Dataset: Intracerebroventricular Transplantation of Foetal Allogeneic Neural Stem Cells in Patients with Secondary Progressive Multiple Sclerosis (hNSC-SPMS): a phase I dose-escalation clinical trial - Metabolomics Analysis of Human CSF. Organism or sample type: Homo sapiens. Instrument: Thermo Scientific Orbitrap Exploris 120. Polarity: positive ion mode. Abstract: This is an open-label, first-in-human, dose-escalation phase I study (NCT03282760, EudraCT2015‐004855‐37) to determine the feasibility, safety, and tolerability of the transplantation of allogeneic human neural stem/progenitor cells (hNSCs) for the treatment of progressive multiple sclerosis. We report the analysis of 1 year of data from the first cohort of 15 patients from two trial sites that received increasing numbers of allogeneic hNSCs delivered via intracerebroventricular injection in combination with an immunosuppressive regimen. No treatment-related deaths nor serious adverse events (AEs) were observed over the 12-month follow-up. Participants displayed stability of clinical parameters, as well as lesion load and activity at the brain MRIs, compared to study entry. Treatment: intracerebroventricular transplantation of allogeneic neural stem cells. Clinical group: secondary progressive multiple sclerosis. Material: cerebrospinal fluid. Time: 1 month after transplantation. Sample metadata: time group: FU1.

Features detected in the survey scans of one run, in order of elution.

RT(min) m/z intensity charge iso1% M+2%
2.19 554.273 7.5e4 - - -
2.19 169.122 6.5e4 - - -
2.19 109.101 6.3e4 - - -
2.20 391.091 3.5e5 - - -
2.20 573.169 2.3e5 - - -
2.20 446.254 2.3e5 1 42 -
2.20 641.156 1.7e5 - - -
2.20 495.152 1.4e5 - - -
2.20 299.062 1.3e5 - - -
2.20 445.011 1.1e5 - - -
2.20 839.420 1.1e5 - - -
2.20 669.157 9.5e4 - - -
2.20 211.169 8.6e4 - - -
2.20 155.993 7.2e4 - - -
2.20 68.993 6.5e4 - - -
2.20 429.089 5.7e4 - - -
2.20 852.230 5.2e4 - - -
2.20 928.268 5.1e4 - - -
2.20 121.966 3.3e5 - - -
2.20 80.050 2.9e5 - - -
2.20 130.533 1.8e5 - - -
2.20 709.148 1.6e5 - - -
2.20 174.128 1.5e5 - - -
2.20 130.522 1.1e5 - - -
2.20 480.157 5.6e4 - - -
2.20 172.170 1.7e5 - - -
2.20 704.194 1.3e5 1 60 57
2.20 218.920 9.1e4 - - -
2.20 69.045 8.1e4 - - -
2.20 227.201 5.6e4 - - -
2.20 172.956 5.2e4 - - -
2.20 711.146 4.8e4 - - -
2.20 612.182 4.6e4 - - -
2.20 797.625 4.4e4 - - -
2.21 167.125 5.5e5 - - -
2.21 423.199 4.1e5 - - -
2.21 171.138 1.1e5 - - -
2.21 199.123 8.0e4 - - -
2.21 689.162 5.0e4 - - -
2.21 124.087 5.5e5 - - -
2.21 413.288 5.2e5 - - -
2.21 83.060 4.8e5 - - -
2.21 99.055 3.1e5 - - -
2.21 924.271 2.8e5 1 74 59
2.21 140.082 2.8e5 - - -
2.21 304.894 2.5e5 - - -
2.21 779.231 2.2e5 - - -
2.21 87.092 1.6e5 - - -
2.21 435.055 1.5e5 1 33 -
2.21 375.077 1.2e5 - - -
2.21 163.098 1.2e5 - - -
2.21 128.118 1.0e5 - - -
2.21 481.061 9.4e4 - - -
2.21 122.071 9.4e4 - - -
2.21 97.076 7.8e4 - - -
2.21 95.061 7.4e4 - - -
2.21 98.071 6.7e4 - - -
2.21 221.100 5.8e4 - - -
2.21 101.108 5.6e4 - - -
2.21 125.071 4.8e4 - - -
2.22 440.869 9.0e4 - - -
2.22 90.008 7.7e4 - - -
2.22 611.185 5.7e4 - - -
2.22 371.317 4.4e4 - - -
2.22 298.347 4.3e4 - - -
2.22 114.074 7.0e5 - - -
2.22 85.076 5.9e5 - - -
2.22 167.055 2.4e5 - - -
2.22 149.045 1.9e5 - - -
2.22 190.071 1.2e5 - - -
2.22 110.071 1.1e5 - - -
2.22 496.340 9.9e4 - - -
2.22 201.185 9.6e4 - - -
2.22 101.071 9.4e4 - - -
2.22 126.103 8.5e4 - - -
2.22 123.079 7.6e4 - - -
2.22 797.162 6.5e4 1 56 55
2.22 189.092 6.4e4 - - -
2.22 209.946 6.3e4 - - -
2.23 929.226 2.8e5 1 91 64
2.23 250.119 2.1e5 - - -
2.23 179.107 2.1e5 - - -
2.23 137.133 1.6e5 - - -
2.23 88.509 8.4e4 - - -
2.23 305.172 1.5e5 - - -
2.24 323.147 1.6e5 - - -
2.24 561.128 9.1e4 1 35 -
2.24 333.065 6.1e4 - - -
2.24 435.178 1.8e5 - - -
2.24 411.272 1.0e5 - - -
2.24 371.277 5.2e4 - - -
2.25 451.209 4.5e5 1 26 -
2.25 212.201 3.7e5 - - -
2.25 369.261 3.1e5 1 16 -
2.25 423.199 1.9e5 - - -
2.25 329.269 1.2e5 - - -
2.25 610.185 1.0e5 - - -
2.25 429.227 8.4e4 - - -
2.25 503.087 5.7e4 1 40 -
2.25 785.184 8.8e4 1 42 -
